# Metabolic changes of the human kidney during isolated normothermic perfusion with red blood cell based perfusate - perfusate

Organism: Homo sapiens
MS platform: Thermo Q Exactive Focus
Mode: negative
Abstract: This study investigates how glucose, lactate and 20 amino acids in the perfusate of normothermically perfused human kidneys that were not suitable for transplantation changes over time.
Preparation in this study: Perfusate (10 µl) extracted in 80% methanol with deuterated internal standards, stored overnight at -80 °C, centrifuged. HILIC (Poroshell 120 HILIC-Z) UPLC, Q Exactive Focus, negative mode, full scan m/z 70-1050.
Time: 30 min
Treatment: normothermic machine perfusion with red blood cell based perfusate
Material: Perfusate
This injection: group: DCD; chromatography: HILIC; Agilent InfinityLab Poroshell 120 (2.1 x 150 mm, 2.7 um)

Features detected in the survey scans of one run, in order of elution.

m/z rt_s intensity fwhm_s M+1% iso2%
164.011 761 7.1e4 2 - -
157.005 761 7.0e4 4 - -
137.036 761 6.9e4 16 - -
298.905 761 6.8e4 11 - -
485.026 761 6.3e4 17 - -
151.026 762 2.7e5 29 - -
182.988 762 1.6e5 29 - -
98.967 762 7.0e4 32 - -
206.950 762 4.9e4 4 - -
534.067 762 4.5e4 2 - -
105.019 762 1.4e5 69 - -
134.865 762 6.6e4 10 - -
364.903 762 6.0e4 6 - -
474.941 762 4.9e4 3 - -
97.027 762 4.4e4 6 - -
393.918 762 4.3e4 3 - -
420.883 762 4.3e4 3 - -
125.900 762 4.0e4 7 - -
140.970 762 2.8e5 2 - -
390.063 762 7.9e4 26 - -
194.410 762 7.0e4 2 - -
294.904 762 6.8e4 6 - -
239.016 762 5.0e4 5 - -
466.909 762 4.5e4 4 - -
511.108 762 4.4e4 3 - -
253.217 762 3.8e4 2 - -
386.911 762 3.3e4 5 - -
84.991 763 1.2e5 26 - -
376.907 763 6.1e4 9 - -
250.145 763 6.0e4 621 - -
474.046 763 4.4e4 4 - -
280.921 763 2.5e5 33 - -
329.030 763 7.3e4 8 - -
408.867 763 5.5e4 15 - -
179.056 763 5.4e4 9 - -
254.961 763 4.8e4 11 - -
468.859 763 3.2e4 3 - -
228.932 763 2.3e5 15 - -
205.160 763 5.8e4 8 - -
201.412 763 5.7e4 14 - -
175.006 763 4.5e4 3 - -
364.961 763 4.4e4 3 - -
314.908 764 2.3e5 33 - -
140.981 764 1.3e5 2 - -
370.078 764 9.4e4 17 - -
142.246 764 4.2e4 3 - -
281.249 764 3.5e4 5 - -
315.254 764 3.5e4 8 - -
190.955 764 6.0e4 2 - -
119.070 764 5.5e4 2 - -
135.045 764 5.4e4 2 - -
214.911 764 3.9e4 3 - -
344.319 765 3.4e4 8 - -
175.019 765 2.6e5 4 - -
76.979 765 6.8e4 9 - -
418.893 765 5.2e4 4 - -
130.060 765 3.6e4 5 - -
82.003 766 8.5e4 1 - -
134.973 766 1.5e5 30 - -
312.879 766 4.9e4 2 - -
198.966 767 1.5e5 22 - -
506.007 767 1.5e5 15 - -
336.890 767 6.2e4 6 - -
272.922 767 5.7e4 10 - -
670.012 767 4.5e4 2 - -
138.999 767 3.4e4 5 - -
141.904 767 3.4e4 4 - -
80.012 767 2.2e5 27 - -
317.976 767 5.8e4 6 - -
250.940 767 4.4e4 6 - -
486.021 767 4.0e4 10 - -
96.986 767 3.5e4 3 - -
115.007 767 2.6e5 13 - -
178.963 767 5.0e4 10 - -
311.169 767 4.0e4 2 - -
414.088 767 3.6e4 3 - -
196.865 768 8.0e4 15 - -
164.011 768 6.0e4 12 - -
288.083 768 3.6e4 8 - -
293.926 768 5.1e4 8 - -
74.033 768 5.1e4 6 - -
253.217 768 3.6e4 21 - -
82.003 768 8.7e4 4 - -
119.000 768 4.6e4 15 - -
135.030 768 4.3e4 8 - -
166.957 768 4.2e4 16 - -
296.913 769 4.3e4 7 - -
111.947 769 4.5e4 30 - -
474.046 769 4.4e4 7 - -
206.950 769 3.7e4 2 - -
201.123 769 3.5e4 6 - -
197.013 769 6.9e4 11 - -
311.086 769 4.5e4 10 - -
231.023 769 3.4e4 3 - -
147.947 769 3.2e4 2 - -
159.078 770 1.1e5 31 - -
151.040 770 4.2e4 3 - -
125.900 770 3.1e4 3 - -
188.939 770 2.4e5 21 - -
287.397 770 5.4e4 8 - -
122.968 770 3.9e4 8 - -
132.868 770 9.9e4 30 - -
143.071 770 5.0e4 10 - -
174.892 771 2.0e5 2 - -
140.981 771 7.4e4 3 - -
119.070 771 4.9e4 12 - -
175.019 771 2.7e5 6 - -
82.003 771 7.1e4 6 - -
658.775 771 4.6e4 8 - -
140.009 771 4.3e4 3 - -
229.119 771 9.1e4 11 - -
392.043 771 7.1e4 16 - -
87.045 771 5.2e4 14 - -
243.135 771 4.4e4 10 - -
145.051 771 4.0e4 2 - -
83.033 771 3.8e4 6 - -
364.903 771 3.7e4 9 - -
115.004 772 5.8e4 24 - -
158.970 772 5.8e4 17 - -
156.893 772 4.9e4 24 - -
178.980 772 4.6e4 7 - -
147.947 772 3.5e4 1 - -
681.968 772 4.0e4 14 - -
256.906 772 4.4e4 12 - -
312.879 772 3.9e4 7 - -
204.913 772 3.8e4 7 - -
125.900 773 4.9e4 6 - -
221.104 773 4.4e4 9 - -
132.030 773 4.1e4 6 - -
88.988 773 8.2e4 4 - -
187.072 773 4.3e4 10 - -
103.004 773 7.4e4 73 - -
141.052 773 5.2e4 9 - -
186.077 774 1.0e5 13 - -
205.071 774 5.6e4 9 - -
149.109 774 3.4e4 14 - -
115.007 774 2.6e5 3 - -
139.081 774 4.0e4 15 - -
189.077 774 7.5e4 10 - -
214.911 774 4.3e4 38 - -
76.979 774 4.0e4 3 - -
187.098 774 3.5e4 9 - -
133.014 775 2.9e5 13 - -
161.045 775 2.5e5 19 - -
123.022 775 8.6e4 7 - -
344.319 775 5.4e4 9 - -
116.035 775 4.5e4 6 - -
178.963 775 4.4e4 2 - -
145.077 775 3.4e4 4 - -
188.966 775 3.2e4 6 - -
247.990 775 1.9e5 5 - -
177.040 775 1.5e5 14 - -
239.016 775 1.0e5 5 - -
85.029 775 7.2e4 43 - -
235.954 775 6.2e4 6 - -
659.987 775 4.4e4 18 - -
128.951 775 3.8e4 6 - -
163.024 775 1.1e5 7 - -
162.041 775 9.4e4 9 - -
281.248 775 3.8e4 25 - -
140.973 776 2.3e5 6 - -
191.056 776 8.1e4 9 - -
143.023 776 6.2e4 7 - -
119.070 776 4.4e4 6 - -
194.410 776 7.4e4 10 - -
353.010 776 4.7e4 3 - -
178.963 776 4.1e4 6 - -
125.900 776 3.9e4 5 - -
144.030 776 3.5e4 9 - -
287.082 777 1.8e5 18 - -
205.035 777 1.6e5 13 - -
308.060 777 1.4e5 31 - -
158.046 777 7.4e4 16 - -
149.009 777 6.1e4 11 - -
122.033 777 4.0e4 17 - -
290.107 777 3.8e4 6 - -
166.022 777 1.9e5 18 - -
270.062 777 4.7e4 6 - -
343.994 777 4.7e4 6 - -
370.061 777 1.6e5 36 - -
157.050 777 1.4e5 25 - -
94.990 777 8.5e4 226 - -
174.012 777 6.8e4 341 - -
315.041 778 2.0e5 9 - -
190.035 778 7.8e4 8 - -
174.041 778 4.5e4 4 - -
175.035 778 3.2e4 2 - -
111.009 778 1.3e5 10 - -
175.005 778 5.4e4 12 - -
129.019 778 2.6e5 11 - -
348.104 778 1.1e5 42 - -
172.901 778 7.6e4 77 - -
174.907 778 6.2e4 10 - -
125.900 778 3.9e4 4 - -
140.972 779 1.8e5 6 - -
293.088 779 3.8e4 6 - -
151.040 779 3.4e4 9 - -
143.035 779 3.4e4 12 - -
119.001 780 5.1e4 21 - -
192.911 780 3.7e4 11 - -
83.033 780 3.2e4 14 - -
308.900 780 3.4e4 24 - -
113.024 780 3.3e4 3 - -
209.030 781 4.8e4 12 - -
82.003 781 4.6e4 4 - -
197.013 781 4.1e4 13 - -
221.067 782 3.9e4 14 - -
161.108 782 3.4e4 29 - -
125.900 782 5.0e4 4 - -
80.975 782 2.4e5 26 - -
76.979 782 5.1e4 12 - -
78.959 783 2.4e5 6 - -
388.876 783 7.8e4 41 - -
207.014 783 5.0e4 32 - -
79.957 783 3.3e4 3 - -
605.956 783 3.9e4 22 - -
175.017 784 2.9e5 9 - -
111.009 784 1.1e5 18 - -
119.069 784 4.8e4 3 - -
125.900 784 3.7e4 6 - -
145.051 784 3.9e4 3 - -
115.007 785 2.8e5 11 - -
140.987 785 6.5e4 21 - -
178.963 785 3.6e4 5 - -
746.809 785 3.4e4 31 - -
167.057 785 1.0e5 17 - -
140.973 785 1.1e5 9 - -
129.019 786 2.8e5 89 - -
141.063 787 9.3e4 4 - -
174.900 787 7.0e4 13 - -
123.022 788 1.1e5 250 - -
533.068 788 5.5e4 23 - -
154.966 788 3.2e4 45 - -
175.005 788 6.2e4 9 - -
84.991 788 4.1e4 7 - -
175.013 788 3.7e4 5 - -
80.012 789 7.5e4 6 - -
174.908 789 4.8e4 11 - -
159.078 789 3.4e4 4 - -
548.867 789 2.2e5 48 - -
467.047 790 6.7e4 21 - -
165.951 790 5.4e4 11 - -
162.960 790 3.5e4 2 - -
115.007 791 2.7e5 6 - -
98.972 791 3.5e4 6 - -
78.958 791 2.9e5 16 - -
125.900 791 4.1e4 7 - -
96.986 791 3.1e4 11 - -
156.894 792 4.3e4 19 - -
78.959 792 2.0e5 4 - -
175.018 793 2.9e5 3 - -
174.893 793 2.5e5 1 - -
88.988 794 2.4e5 73 - -
167.057 794 9.1e4 10 - -
76.979 794 4.0e4 8 - -
175.020 794 2.1e5 2 - -
174.893 795 2.1e5 2 - -
119.069 795 4.8e4 3 - -
117.019 796 8.3e4 346 - -
141.061 796 6.2e4 3 - -
724.828 796 3.5e4 16 - -
84.009 796 5.9e4 55 - -
164.011 796 3.6e4 22 - -
118.999 796 4.7e4 3 - -
175.006 797 5.7e4 3 - -
464.037 797 1.6e5 364 - -
174.907 797 5.5e4 9 - -
125.900 797 4.4e4 3 - -
406.840 797 4.0e4 22 - -
201.123 797 3.4e4 18 - -
199.957 798 3.3e4 49 - -
175.019 798 2.6e5 5 - -
351.924 798 2.0e5 139 - -
141.062 798 6.3e4 3 - -
193.912 798 6.0e4 38 - -
119.070 798 4.8e4 4 - -
444.032 798 2.5e5 262 16 -
174.892 798 9.6e4 2 - -
352.924 799 2.0e5 118 - -
125.900 799 3.7e4 3 - -
156.895 799 3.3e4 1 - -
80.012 800 5.9e4 13 - -
140.972 800 5.5e4 6 - -
119.000 800 4.7e4 6 - -
174.895 801 2.8e5 8 - -
76.979 801 3.4e4 8 - -
76.970 802 5.5e4 21 - -
125.900 802 3.3e4 2 - -
140.987 802 5.8e4 11 - -
169.086 802 3.3e4 3 - -
638.006 803 7.6e4 187 - -
175.018 803 2.7e5 3 - -
125.900 804 4.0e4 2 - -
187.098 804 3.2e4 15 - -
175.019 804 2.6e5 9 - -
111.009 804 7.9e4 20 - -
174.900 805 6.5e4 6 - -
175.005 805 5.0e4 10 - -
140.973 805 4.5e4 16 - -
145.077 805 3.3e4 9 - -
78.959 805 2.6e5 12 - -
175.016 806 2.0e5 3 - -
174.893 806 2.4e5 4 - -
115.007 806 2.8e5 28 - -
96.977 806 7.2e4 25 - -
125.900 807 4.0e4 3 - -
224.096 807 6.0e4 403 - -
121.039 808 1.8e5 521 - -
151.040 808 4.2e4 8 - -
526.885 808 2.9e5 155 - -
174.900 808 5.5e4 1 - -
80.975 809 2.0e5 22 - -
76.970 809 5.5e4 5 - -
175.006 810 4.7e4 15 - -
175.016 810 1.6e5 2 - -
174.900 811 6.4e4 15 - -
111.000 811 5.4e4 74 - -
80.012 811 4.9e4 39 - -
125.900 811 4.2e4 5 - -
174.893 811 2.2e5 7 - -
78.958 812 2.6e5 3 - -
175.020 812 2.3e5 1 - -
272.924 812 1.2e5 125 - -
141.063 812 3.4e4 8 - -
256.939 812 3.3e4 22 - -
157.994 812 3.2e4 15 - -
125.900 813 4.1e4 2 - -
174.906 813 3.6e4 2 - -
78.959 814 1.7e5 1 - -
76.970 814 5.3e4 3 - -
276.886 814 3.8e4 9 - -
78.958 815 2.9e5 7 - -
123.989 816 4.4e4 143 - -
145.098 817 1.3e5 92 - -
76.970 817 6.0e4 5 - -
201.123 817 3.1e4 6 - -
149.109 818 3.4e4 7 - -
78.958 819 2.6e5 13 - -
125.900 819 3.2e4 6 - -
76.979 820 3.4e4 15 - -
78.959 820 2.1e5 6 - -
348.104 821 1.1e5 111 - -
196.915 822 4.7e4 37 - -
332.910 822 9.5e4 192 - -
174.908 822 5.5e4 10 - -
140.986 824 5.6e4 26 - -
76.970 824 5.6e4 6 - -
185.155 824 3.7e4 106 - -
125.900 826 4.1e4 8 - -
175.006 827 4.5e4 6 - -
76.970 827 5.6e4 4 - -
159.078 829 3.5e4 4 - -
156.895 829 3.4e4 36 - -
174.893 829 2.1e5 2 - -
176.935 829 3.1e4 2 - -
78.958 830 2.4e5 6 - -
96.977 830 6.5e4 10 - -
115.007 832 2.7e5 29 - -
111.009 832 7.9e4 15 - -
76.970 833 6.1e4 13 - -
141.062 833 3.6e4 26 - -
119.070 834 5.1e4 19 - -
78.958 834 2.6e5 5 - -
78.958 835 2.2e5 6 - -
125.900 835 4.8e4 8 - -
151.061 835 3.6e4 24 - -
174.893 835 1.9e5 6 - -
125.900 836 3.7e4 5 - -
174.895 839 2.6e5 19 - -
78.958 840 2.3e5 3 - -
78.958 841 2.1e5 6 - -
175.024 843 3.4e4 5 - -
78.958 844 2.3e5 6 - -
85.029 844 5.5e4 57 - -
87.045 844 4.6e4 7 - -
201.413 845 3.3e4 10 - -
141.062 846 3.2e4 21 - -
78.958 846 2.1e5 4 - -
125.900 846 5.0e4 14 - -
86.000 846 3.5e4 4 - -
111.001 846 4.0e4 2 - -
76.979 846 3.8e4 3 - -
175.018 847 2.4e5 5 - -
119.069 847 5.2e4 9 - -
76.970 848 4.8e4 2 - -
197.942 848 4.9e4 12 - -
174.900 849 6.2e4 24 - -
78.958 849 2.2e5 6 - -
118.999 849 4.7e4 11 - -
167.057 850 1.1e5 67 - -
175.005 851 5.4e4 3 - -
76.970 853 5.6e4 5 - -
445.035 853 3.6e4 8 - -
119.000 854 5.0e4 5 - -
207.014 854 3.6e4 80 - -
156.893 854 3.4e4 22 - -
140.986 855 6.2e4 40 - -
78.958 855 2.1e5 14 - -
119.070 855 4.9e4 5 - -
414.858 855 3.1e4 5 - -
